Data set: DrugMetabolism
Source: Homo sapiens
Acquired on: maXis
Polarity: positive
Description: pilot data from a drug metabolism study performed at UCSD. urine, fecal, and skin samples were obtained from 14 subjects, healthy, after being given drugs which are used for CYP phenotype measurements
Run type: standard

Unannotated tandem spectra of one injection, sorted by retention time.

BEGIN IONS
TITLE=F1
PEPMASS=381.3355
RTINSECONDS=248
381.3327 100
127.0293 12
145.9391 7
102.8854 7
321.2178 5
324.2377 5
137.0580 5
347.2992 5
363.3189 5
123.1159 5
379.2829 4
365.3023 4
353.2088 4
148.9919 4
222.8928 4
347.2807 3
319.1450 3
363.2324 3
END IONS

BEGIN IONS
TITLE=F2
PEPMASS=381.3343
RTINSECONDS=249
381.3307 100
347.2882 6
365.2447 6
356.8940 5
319.2272 5
267.9402 5
302.9126 4
222.9458 4
250.1971 4
97.1013 4
343.1237 3
361.0397 3
285.1107 3
379.3195 3
249.0643 3
323.2394 3
379.1833 2
END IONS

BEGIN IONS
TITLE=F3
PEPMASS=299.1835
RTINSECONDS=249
299.1825 100
282.2757 19
239.2481 7
149.1316 6
279.2344 6
116.9932 5
201.9539 5
268.2578 5
240.2668 4
127.0778 4
280.2357 3
282.1375 3
208.1760 2
END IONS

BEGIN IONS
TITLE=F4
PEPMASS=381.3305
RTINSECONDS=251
381.3308 100
363.3267 7
379.2386 7
95.0075 4
121.0619 4
153.1107 4
338.3520 4
321.9050 4
361.1820 4
110.0248 3
379.2848 3
89.0590 3
226.9081 3
152.8894 2
335.7940 2
365.2421 2
236.1802 2
363.2548 2
END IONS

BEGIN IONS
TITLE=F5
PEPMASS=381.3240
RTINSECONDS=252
80.0233 100
364.3147 100
347.7451 98
379.3129 96
97.0992 81
134.9628 75
172.9553 73
95.0081 69
347.2914 65
364.2333 65
129.0069 63
238.9868 63
282.1587 54
232.1257 52
82.9413 48
359.1480 44
363.0838 44
363.3212 44
END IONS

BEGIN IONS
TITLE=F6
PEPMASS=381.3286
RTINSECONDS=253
381.3297 100
379.3189 7
363.2264 5
363.3113 5
127.0314 4
145.0402 4
245.1115 4
321.2317 4
379.1592 4
365.3094 4
379.2294 3
180.0793 3
363.1818 3
117.9959 3
228.8222 2
339.1639 2
END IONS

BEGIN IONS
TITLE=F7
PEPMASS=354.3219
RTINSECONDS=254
331.3049 100
354.3230 56
313.2919 26
332.3001 21
147.0835 19
113.0806 13
288.9175 10
95.0149 9
343.1146 9
117.0732 9
150.0922 9
127.0894 8
219.1825 8
163.1198 7
303.2701 7
128.1074 7
121.0662 7
77.0061 7
END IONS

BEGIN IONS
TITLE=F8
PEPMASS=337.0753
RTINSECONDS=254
337.0770 100
335.3080 15
250.1738 7
308.0850 7
311.0300 6
276.0125 5
216.9762 5
335.1411 5
250.9397 4
207.0804 4
232.9211 4
254.2241 4
209.1062 4
263.1612 4
276.8228 4
277.2086 4
283.0315 3
202.1796 3
END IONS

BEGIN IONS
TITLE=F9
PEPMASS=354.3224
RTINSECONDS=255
331.3024 100
314.2943 42
95.0144 42
354.3200 37
332.3113 32
313.2946 23
103.0575 18
114.0841 15
131.0877 15
209.1157 15
331.0965 10
97.1035 10
223.1326 10
279.0231 10
75.0243 10
290.2559 10
104.0083 9
113.0797 9
END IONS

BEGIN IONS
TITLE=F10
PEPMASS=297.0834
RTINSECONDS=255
281.0464 100
265.0174 42
208.1724 36
261.2066 30
283.0297 30
268.9935 28
195.1558 27
207.0335 26
222.1990 26
242.1971 25
197.1520 24
266.0115 23
111.0028 21
252.2426 21
253.1812 21
282.0622 20
249.0453 18
274.8830 18
END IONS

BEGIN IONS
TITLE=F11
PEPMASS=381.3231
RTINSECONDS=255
381.3277 100
365.2561 8
323.1623 3
321.2458 3
187.1513 3
349.2772 3
322.8799 3
129.0466 3
163.0300 3
207.1322 3
227.9743 3
339.1172 3
379.3232 3
185.0368 3
364.3167 2
214.9896 2
260.8636 2
365.1723 2
END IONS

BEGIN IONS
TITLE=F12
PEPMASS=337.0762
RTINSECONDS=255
337.0774 100
335.2196 11
335.3003 8
249.1918 5
224.0286 4
284.0392 4
309.2424 4
308.1042 4
317.2111 4
171.1364 3
298.7015 3
137.0586 3
249.1517 3
295.9793 3
311.1428 3
202.0837 3
270.8424 3
292.9228 3
END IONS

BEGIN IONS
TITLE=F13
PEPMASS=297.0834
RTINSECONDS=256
281.0507 100
284.0305 57
268.0012 56
283.0290 55
265.0211 47
267.0208 40
181.1211 37
225.0443 37
137.0952 32
253.2644 31
295.1382 30
221.1933 29
183.1412 25
207.0384 25
81.0656 23
122.0299 23
281.1464 20
266.9944 19
END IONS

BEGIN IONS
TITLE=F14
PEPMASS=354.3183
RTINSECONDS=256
331.3053 100
354.3147 45
313.2928 37
332.3066 34
79.0013 18
147.0870 16
295.2790 15
145.1060 12
155.1827 10
139.0767 10
77.0058 9
149.0846 9
95.0169 8
198.9048 8
75.0230 8
117.0721 8
314.2970 8
313.0523 8
END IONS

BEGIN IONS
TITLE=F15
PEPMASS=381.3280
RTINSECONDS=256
381.3317 100
365.3010 5
360.2825 5
376.0114 4
326.2450 3
151.0752 3
212.9621 3
379.3099 3
359.2467 3
292.1092 3
363.2317 3
363.3215 2
379.1542 2
352.2227 2
291.2376 2
364.3193 2
END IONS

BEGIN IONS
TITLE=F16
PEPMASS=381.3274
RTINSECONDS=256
381.3320 100
365.3001 9
83.0164 7
213.1536 5
303.1525 5
306.0242 4
365.2659 4
359.7919 4
298.9766 4
321.1746 4
321.1405 4
335.1843 4
339.1611 4
177.9494 3
241.1381 3
322.9187 3
323.9150 3
336.0817 3
END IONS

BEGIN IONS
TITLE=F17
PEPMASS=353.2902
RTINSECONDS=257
331.3021 100
313.2901 43
349.3121 25
332.3022 18
353.2908 17
295.2892 15
99.0609 11
245.2317 10
330.2557 8
111.0523 8
351.3116 8
113.0788 7
85.0457 7
129.8862 7
179.1814 7
107.0533 6
191.1447 6
248.2096 6
END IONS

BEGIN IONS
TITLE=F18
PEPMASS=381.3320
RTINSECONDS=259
381.3311 100
201.0956 4
205.0133 4
365.2537 4
146.0475 3
365.3112 3
137.0565 3
140.9853 3
292.7134 3
129.0352 3
267.0872 3
156.0173 3
379.3287 3
165.0836 3
233.1213 3
365.1876 3
209.0432 2
164.0670 2
END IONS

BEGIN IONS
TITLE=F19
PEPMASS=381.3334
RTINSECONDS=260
381.3293 100
363.3172 5
363.2448 3
264.8326 3
319.2444 3
337.9865 3
127.0954 3
207.1356 3
379.2336 3
322.1769 3
379.3082 3
320.0296 3
205.1938 3
352.9673 3
375.1474 3
377.2845 3
304.9444 2
322.2513 2
END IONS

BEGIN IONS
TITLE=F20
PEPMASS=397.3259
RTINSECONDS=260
379.3140 100
397.3249 91
380.3152 20
381.3196 7
377.2173 4
395.3358 4
183.0542 3
338.1399 3
395.3074 2
125.0184 2
228.0813 2
302.1448 2
333.2718 2
133.9738 2
END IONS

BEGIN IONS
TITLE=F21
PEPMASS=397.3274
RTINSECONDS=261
397.3253 100
379.3160 99
380.3178 39
381.3039 7
395.3061 4
297.3019 4
381.1127 3
377.2994 3
380.2769 3
145.0423 3
158.0386 2
315.0816 2
143.0135 2
224.9246 2
370.2443 2
END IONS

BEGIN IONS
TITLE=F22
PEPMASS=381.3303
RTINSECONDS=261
381.3301 100
363.3174 4
364.3267 4
323.1632 4
235.1577 3
323.1199 3
379.3149 3
294.2690 3
366.2987 3
322.2484 2
127.0315 2
166.0950 2
329.2467 2
291.1668 2
256.9234 2
365.0867 2
379.2248 2
131.0253 2
END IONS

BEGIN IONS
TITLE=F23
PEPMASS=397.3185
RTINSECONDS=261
379.3148 100
380.3144 29
381.3182 13
296.2962 9
167.0656 7
321.3268 4
145.0454 3
239.0906 3
377.2973 3
382.3111 3
291.2439 3
361.2492 3
379.1271 2
173.0255 2
322.3292 2
395.2339 2
END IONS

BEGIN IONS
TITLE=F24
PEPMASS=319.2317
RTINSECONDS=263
317.2068 100
177.1308 79
82.9428 72
303.2275 34
END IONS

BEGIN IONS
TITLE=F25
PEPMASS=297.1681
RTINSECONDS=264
297.1707 100
201.1656 18
185.1663 12
186.2263 11
224.9647 10
237.1788 9
125.0940 8
261.2326 7
END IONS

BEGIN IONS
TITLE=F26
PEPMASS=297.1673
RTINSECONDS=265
297.1673 100
90.9753 4
295.2316 3
83.0850 2
154.0939 2
113.0964 2
279.9505 2
295.2622 2
278.1804 2
179.1040 2
222.1099 2
237.1527 2
275.2587 2
214.2516 2
257.2424 2
240.0113 1
186.2216 1
280.1866 1
END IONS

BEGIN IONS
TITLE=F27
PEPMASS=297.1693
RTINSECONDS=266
297.1692 100
257.0750 11
281.2440 11
239.2063 9
279.2281 9
139.1123 9
125.1364 7
254.1754 7
251.2391 7
237.1840 7
153.0913 6
191.1444 6
295.1415 5
253.2369 5
186.1940 4
161.1310 4
165.1944 4
END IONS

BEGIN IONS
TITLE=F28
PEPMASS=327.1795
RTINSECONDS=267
327.1804 100
297.1712 34
77.0049 10
95.0156 7
81.0677 7
249.2570 6
222.9079 5
311.2667 5
215.1532 5
82.9407 5
313.7100 5
189.1327 4
276.8768 4
111.0933 4
264.8647 4
147.8812 4
298.1703 4
92.0556 4
END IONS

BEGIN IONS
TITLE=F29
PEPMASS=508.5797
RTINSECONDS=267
508.5805 100
461.1944 16
475.1095 14
405.2427 13
321.2399 12
322.2837 12
359.1604 12
355.0854 10
369.2520 10
506.5849 10
231.0977 9
446.9256 9
256.2982 9
298.9436 9
235.9634 8
458.2386 7
337.2313 6
445.5208 6
END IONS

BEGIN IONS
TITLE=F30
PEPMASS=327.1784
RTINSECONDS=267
327.1796 100
297.1665 13
77.0038 10
298.1767 10
95.0152 10
247.2149 5
197.1193 4
267.1683 4
151.0613 4
304.9260 4
141.0692 4
141.0934 4
76.9771 4
173.0953 4
261.1443 4
265.2251 4
150.0993 4
121.0126 4
END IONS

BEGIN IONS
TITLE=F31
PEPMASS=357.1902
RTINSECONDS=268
357.1895 100
297.1669 16
332.3014 11
117.0731 7
314.2857 7
355.3295 6
327.1859 5
298.2818 5
341.2650 4
95.0140 4
313.2965 4
81.0678 4
355.2681 4
147.0864 4
267.2658 4
338.1473 4
149.0980 4
257.8631 3
END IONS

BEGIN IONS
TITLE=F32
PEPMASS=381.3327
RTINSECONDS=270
381.3312 100
363.3200 8
145.0387 5
379.3225 3
310.1775 3
147.0407 2
127.0292 2
347.9182 2
282.0822 2
233.1611 2
304.2410 2
319.1553 2
111.0356 2
231.9282 2
243.1772 2
270.9028 2
273.1051 2
345.2656 2
END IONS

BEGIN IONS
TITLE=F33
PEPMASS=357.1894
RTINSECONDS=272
357.1895 100
327.1802 25
333.3066 8
332.3036 6
314.2923 6
355.3073 5
331.3065 3
117.0717 3
185.1554 3
272.1976 3
328.1850 3
125.1396 2
323.2159 2
90.0439 2
347.2380 2
326.1276 2
339.2039 2
345.7083 2
END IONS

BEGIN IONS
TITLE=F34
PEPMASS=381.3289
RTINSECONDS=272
381.3309 100
203.9931 3
321.2370 3
365.2917 2
128.0332 2
350.2165 2
259.1334 2
145.0406 2
379.3091 2
335.2042 2
364.6881 2
365.2295 2
223.8314 2
262.2325 2
308.1457 2
224.1540 2
345.2762 1
181.0747 1
END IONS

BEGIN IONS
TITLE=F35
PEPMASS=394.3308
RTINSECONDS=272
379.3144 100
394.3284 12
353.2918 7
189.1621 6
292.2015 6
145.0411 6
350.2757 6
351.8456 6
360.2893 5
127.0321 5
223.8110 5
324.9794 5
157.0171 5
277.1823 4
294.2159 4
379.2551 4
215.1257 4
360.2291 4
END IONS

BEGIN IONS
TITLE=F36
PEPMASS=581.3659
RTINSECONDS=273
581.3622 100
350.8349 11
347.8228 10
491.5889 10
196.8757 9
349.2507 9
378.2444 8
161.0607 8
516.9966 8
217.1248 8
247.9338 7
282.9554 7
331.2194 7
578.3859 7
579.3248 6
385.9839 6
220.9680 6
525.2311 6
END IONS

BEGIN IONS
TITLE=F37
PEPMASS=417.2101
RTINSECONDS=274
417.2130 100
327.1810 26
357.1963 9
415.2578 8
387.2101 7
263.1220 6
272.8805 5
315.2007 4
185.1537 4
398.3134 4
368.2877 4
328.1820 4
246.0617 4
81.9954 3
341.2732 3
397.2420 3
415.1944 3
188.9385 3
END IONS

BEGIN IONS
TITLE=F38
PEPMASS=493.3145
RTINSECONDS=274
493.3153 100
185.1368 8
198.9566 7
177.9826 7
278.2141 6
371.1801 6
477.8276 6
352.8022 5
422.3267 5
432.2483 5
441.2438 5
461.0808 5
194.7854 4
248.8812 4
457.2153 4
401.8103 4
415.1726 4
415.1272 4
END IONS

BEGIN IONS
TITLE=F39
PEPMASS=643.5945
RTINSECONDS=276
643.5878 100
391.3080 38
121.0119 20
407.3027 17
153.0051 12
602.0052 12
397.2491 11
217.1187 10
120.9752 10
246.0172 10
157.1024 10
172.0072 10
90.9966 10
398.2414 10
635.0308 10
453.1366 9
563.0217 9
539.1157 9
END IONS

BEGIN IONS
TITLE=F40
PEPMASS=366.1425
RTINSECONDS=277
366.1399 100
195.1357 22
215.0099 14
309.2022 14
125.0891 14
330.2520 13
345.1962 13
324.8964 11
234.0002 11
351.2943 11
323.2663 10
238.9711 10
305.2253 10
311.1406 10
194.9958 9
337.2355 9
340.3822 8
264.9159 7
END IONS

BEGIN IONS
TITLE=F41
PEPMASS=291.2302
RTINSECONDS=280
291.2322 100
171.0151 14
224.1209 12
137.0106 10
223.1201 9
240.1173 8
156.0192 6
182.1123 6
138.0138 5
266.1078 5
121.0106 5
199.9960 5
289.2540 5
80.9457 4
244.9657 4
213.8998 3
266.8642 3
END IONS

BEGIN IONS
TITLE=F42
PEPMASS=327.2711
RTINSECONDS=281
327.2718 100
77.0049 20
99.0686 15
111.1235 15
285.2635 12
273.8263 11
275.1407 9
303.2785 9
160.9656 9
209.0951 9
265.2155 8
269.2497 8
267.2233 8
137.0629 8
268.8669 8
133.9650 8
109.0459 7
109.0990 7
END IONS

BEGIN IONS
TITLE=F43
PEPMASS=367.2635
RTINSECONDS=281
367.2651 100
365.1299 35
125.0974 17
194.9976 12
263.1633 11
309.2564 11
335.7727 11
237.0474 11
282.1158 11
168.0698 10
179.0047 10
333.2172 10
365.1935 9
349.2691 8
360.7383 8
243.9298 8
309.1709 8
323.1282 8
END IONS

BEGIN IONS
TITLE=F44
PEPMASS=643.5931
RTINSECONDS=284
643.5901 100
391.3037 60
368.2685 27
153.0015 16
301.1383 16
296.1525 15
392.3064 15
153.0972 14
624.8755 14
137.0072 14
617.1249 14
621.5287 13
464.7169 12
617.9381 11
640.5558 11
373.3004 11
459.1701 11
171.0122 10
END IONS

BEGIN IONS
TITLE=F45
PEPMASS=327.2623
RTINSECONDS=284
77.0034 100
310.3121 59
95.0144 54
111.1183 54
309.2579 43
286.9593 29
297.1774 27
113.0258 25
227.1831 25
259.9187 25
239.1823 24
124.0854 24
157.0537 24
325.1624 24
307.2318 23
76.9877 22
278.9265 21
155.0196 20
END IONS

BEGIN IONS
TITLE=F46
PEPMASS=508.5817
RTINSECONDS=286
508.5833 100
506.5723 21
339.2334 11
195.1041 9
385.1660 9
377.8197 8
351.7848 7
283.3232 7
425.3817 7
355.2269 7
489.1739 7
76.9999 6
248.8927 6
361.1642 6
453.2036 6
200.0848 6
358.1502 6
437.1246 6
END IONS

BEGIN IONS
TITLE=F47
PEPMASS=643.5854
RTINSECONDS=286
643.5897 100
392.3134 15
155.0189 15
641.3273 15
640.4080 14
153.0019 12
373.2872 11
171.0112 11
530.9493 11
391.3022 10
121.0195 9
408.3253 9
332.3185 9
550.1760 9
407.3221 8
525.1671 8
266.1594 8
173.0177 8
END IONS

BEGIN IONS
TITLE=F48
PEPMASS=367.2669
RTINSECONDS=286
367.2670 100
305.1075 12
350.3225 12
135.9834 11
299.9294 10
305.2471 10
114.0662 10
125.0257 9
325.2575 8
215.0051 7
299.2537 7
365.1966 7
309.2415 7
182.9635 6
325.2278 6
338.2303 6
349.1833 6
142.9749 6
END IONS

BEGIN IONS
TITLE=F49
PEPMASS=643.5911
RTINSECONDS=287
643.5908 100
153.0045 34
391.3053 29
121.0152 20
392.3043 20
137.0101 17
640.5844 16
408.3029 13
407.2982 13
640.6191 12
120.0148 12
294.8320 10
374.3176 10
627.1409 10
154.9473 9
603.1562 9
381.3070 9
288.9229 9
END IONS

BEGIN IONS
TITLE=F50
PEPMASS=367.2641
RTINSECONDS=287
367.2603 100
365.1528 18
358.7623 17
265.0879 15
132.9932 14
288.7434 13
311.2120 11
112.0365 11
155.0115 11
359.1079 10
136.0207 9
325.1265 8
365.1215 8
283.1612 7
272.1381 7
365.2362 7
365.2737 7
191.9222 6
END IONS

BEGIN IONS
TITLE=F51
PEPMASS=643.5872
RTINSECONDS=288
643.5940 100
391.3083 26
407.3020 23
137.0080 19
153.0046 12
626.5851 10
171.0124 10
392.3117 9
123.0147 9
641.5673 9
321.2517 8
116.9701 8
335.1722 7
284.1473 7
584.1484 7
111.0209 7
641.3795 7
416.0515 6
END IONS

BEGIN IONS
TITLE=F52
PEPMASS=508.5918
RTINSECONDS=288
350.2333 100
354.1963 93
217.9608 91
506.5711 89
80.9496 82
468.2751 78
350.7371 72
208.1400 70
281.1379 69
89.0590 67
176.9757 63
256.2556 61
397.0802 61
420.2117 59
136.9588 57
278.1863 57
367.2316 57
324.6714 56
END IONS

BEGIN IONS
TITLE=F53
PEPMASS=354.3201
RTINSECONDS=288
331.3043 100
354.3208 52
313.2961 34
332.3068 22
131.0875 14
77.0042 14
314.3004 13
113.0774 12
147.0839 8
295.2757 7
75.0253 7
135.0829 6
265.2340 6
95.0144 6
127.0951 6
349.3321 5
100.0646 5
107.0530 5
END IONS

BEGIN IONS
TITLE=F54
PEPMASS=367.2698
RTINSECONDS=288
367.2668 100
91.0555 15
325.2544 13
326.3150 12
326.1881 12
216.0047 10
226.1025 10
355.2233 10
337.0631 10
198.0151 10
305.2875 9
354.1118 9
179.0687 9
179.0026 8
320.1874 8
365.1959 8
287.8545 8
300.8177 8
END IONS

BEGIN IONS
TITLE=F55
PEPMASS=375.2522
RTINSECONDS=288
375.2524 100
284.2591 13
369.8093 12
301.0458 10
317.2462 10
274.9179 9
373.2635 9
331.1978 8
109.0949 8
168.0571 7
361.1561 6
END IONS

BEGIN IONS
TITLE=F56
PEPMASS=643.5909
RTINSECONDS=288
643.5849 100
391.3001 38
121.0152 21
640.4240 13
377.2669 13
171.0148 13
602.4924 13
347.2159 12
338.1635 12
137.0105 11
409.3192 11
331.2274 11
581.0045 10
139.0033 10
155.0178 10
354.1334 10
317.0674 9
373.2973 9
END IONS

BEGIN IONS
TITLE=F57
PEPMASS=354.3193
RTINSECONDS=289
331.3034 100
332.3069 31
354.3186 26
313.2952 18
131.0874 14
95.0157 14
295.2844 11
129.0721 10
314.3020 9
333.3138 7
117.0715 7
77.0037 6
111.0662 6
75.0256 6
147.0860 6
99.0608 5
147.0639 5
149.1015 4
END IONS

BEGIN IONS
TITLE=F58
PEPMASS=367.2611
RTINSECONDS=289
229.0042 100
178.9976 94
318.2720 92
213.0082 88
141.1341 86
264.0742 86
364.2059 84
327.0992 80
216.9794 74
365.3146 74
327.2634 70
203.1420 68
93.0291 66
183.0228 64
186.0656 64
242.9442 58
355.7202 58
306.7793 56
END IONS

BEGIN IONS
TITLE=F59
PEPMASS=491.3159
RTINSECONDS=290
257.1526 100
275.1653 17
258.1566 17
468.8673 10
254.1739 9
491.3224 9
296.8863 7
359.7807 7
80.9501 7
215.1309 7
368.7863 7
394.1281 7
272.9107 7
477.3273 7
365.1322 6
453.1178 6
417.2796 6
421.2538 6
END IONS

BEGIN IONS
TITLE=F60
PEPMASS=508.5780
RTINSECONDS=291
508.5807 100
363.0792 3
233.1094 3
284.3241 3
352.8428 3
463.1772 3
340.8033 3
505.3447 3
371.1806 3
405.2169 2
490.0598 2
329.2125 2
496.8292 2
445.1448 2
412.2605 2
451.2292 2
494.1316 2
506.5911 2
END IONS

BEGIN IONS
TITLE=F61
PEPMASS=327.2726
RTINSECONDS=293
327.2685 100
77.0032 38
95.0149 38
309.2678 15
78.0062 14
171.0752 9
152.9876 9
137.0070 9
99.0144 8
312.3181 8
89.0401 8
121.0178 8
310.3095 8
307.2516 7
258.8189 7
307.8765 7
154.0960 6
238.2067 6
END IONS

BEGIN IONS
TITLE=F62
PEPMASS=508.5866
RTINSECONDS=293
508.5840 100
438.3689 5
355.2244 5
439.2405 4
282.3147 4
312.8376 4
235.9644 4
423.2014 4
417.9684 4
238.8586 3
194.9340 3
283.2601 3
295.1522 3
443.2061 3
343.1813 3
336.8136 3
479.2157 3
204.9536 3
END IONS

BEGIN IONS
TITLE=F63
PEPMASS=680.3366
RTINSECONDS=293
353.2878 100
359.2789 37
359.7834 25
354.2855 23
516.4327 17
518.0591 17
515.4211 16
216.1066 14
466.7806 13
446.2017 12
628.8309 12
183.0551 12
222.1221 11
247.0909 11
336.1214 11
515.9197 11
431.7487 10
414.3971 10
END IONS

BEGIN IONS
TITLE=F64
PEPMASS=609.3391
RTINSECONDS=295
609.3389 100
607.3298 4
END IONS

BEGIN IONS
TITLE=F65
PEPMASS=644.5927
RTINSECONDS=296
644.5900 100
391.3043 82
137.0082 29
407.2960 28
121.0144 26
392.3140 23
373.2944 22
136.9941 15
153.0073 15
374.2961 15
80.0195 14
371.2756 14
394.3095 13
508.8014 12
172.0131 12
641.5781 11
408.2919 11
625.5651 10
END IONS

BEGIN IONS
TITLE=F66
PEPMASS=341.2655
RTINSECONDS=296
341.2698 100
75.0243 4
219.2162 3
85.9436 2
307.2633 2
79.0508 2
225.2207 2
339.1978 2
283.2798 2
300.9936 2
302.1595 2
339.2415 2
END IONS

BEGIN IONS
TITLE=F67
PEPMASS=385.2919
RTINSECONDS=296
385.2959 100
383.3344 57
147.0399 7
349.2923 6
350.3022 6
324.1297 6
160.1053 6
232.1648 6
135.1207 6
286.7638 6
204.0437 6
85.1015 5
225.0387 5
314.3373 5
383.2551 5
365.3224 5
80.9510 4
378.3353 4
END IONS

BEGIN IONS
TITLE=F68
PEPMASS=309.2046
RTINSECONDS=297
309.2056 100
307.2098 33
307.2635 25
223.1214 13
268.3018 13
211.1694 13
188.0274 12
154.0098 10
122.0100 10
80.9486 9
237.1117 9
125.0747 9
263.1602 9
155.0178 9
274.0803 9
225.1184 8
241.1108 7
END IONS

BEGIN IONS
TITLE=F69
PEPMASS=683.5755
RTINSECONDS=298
353.2851 100
354.2929 28
355.2801 14
515.9277 11
356.2841 8
351.2736 6
354.2436 6
198.1821 5
514.4045 5
523.4150 5
522.4199 5
415.1433 5
359.7224 4
350.7822 4
276.1247 4
369.2772 4
368.2930 4
456.2664 4
END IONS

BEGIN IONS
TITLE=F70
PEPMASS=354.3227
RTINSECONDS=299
331.3040 100
354.3200 44
313.2917 33
349.3152 16
332.3092 15
131.0879 12
117.0726 12
147.0831 10
99.0615 10
314.2948 9
295.2856 8
129.0735 8
75.0257 8
113.0793 7
77.0035 6
333.3058 6
95.0151 6
101.0416 5
END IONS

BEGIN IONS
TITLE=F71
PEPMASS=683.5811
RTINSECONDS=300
353.2851 100
354.2845 29
515.9213 15
681.4861 11
515.4179 11
350.2506 9
359.2927 9
645.5908 7
523.4197 7
516.9271 6
242.1484 6
341.2565 6
357.7715 6
366.7666 6
600.9170 6
643.5955 6
643.4557 6
353.3764 5
END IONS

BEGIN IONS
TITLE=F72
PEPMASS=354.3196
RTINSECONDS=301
331.3052 100
354.3193 47
332.3058 38
313.2923 37
113.0778 15
77.0052 14
131.0889 14
147.0830 13
349.3143 11
314.2982 10
117.0709 10
99.0619 9
75.0259 8
295.2838 8
129.0723 7
333.3102 7
127.0945 6
135.0826 5
END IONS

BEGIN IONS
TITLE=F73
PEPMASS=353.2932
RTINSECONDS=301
331.3028 100
313.2927 50
332.3093 24
295.2818 15
131.0861 12
147.0857 8
77.0047 8
349.3161 8
141.1072 7
99.0616 7
353.2939 7
75.0238 6
97.1024 6
78.0028 6
95.0147 5
145.1037 5
177.1301 5
303.2697 4
END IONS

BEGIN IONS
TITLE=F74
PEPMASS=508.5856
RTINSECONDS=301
508.5841 100
506.5687 4
505.2545 2
443.1551 2
266.0324 2
256.2642 2
408.7638 1
354.7095 1
269.0563 1
324.8878 1
267.8391 1
506.7030 1
338.2746 1
80.9455 1
156.0703 1
504.4368 1
506.3584 1
491.8876 1
END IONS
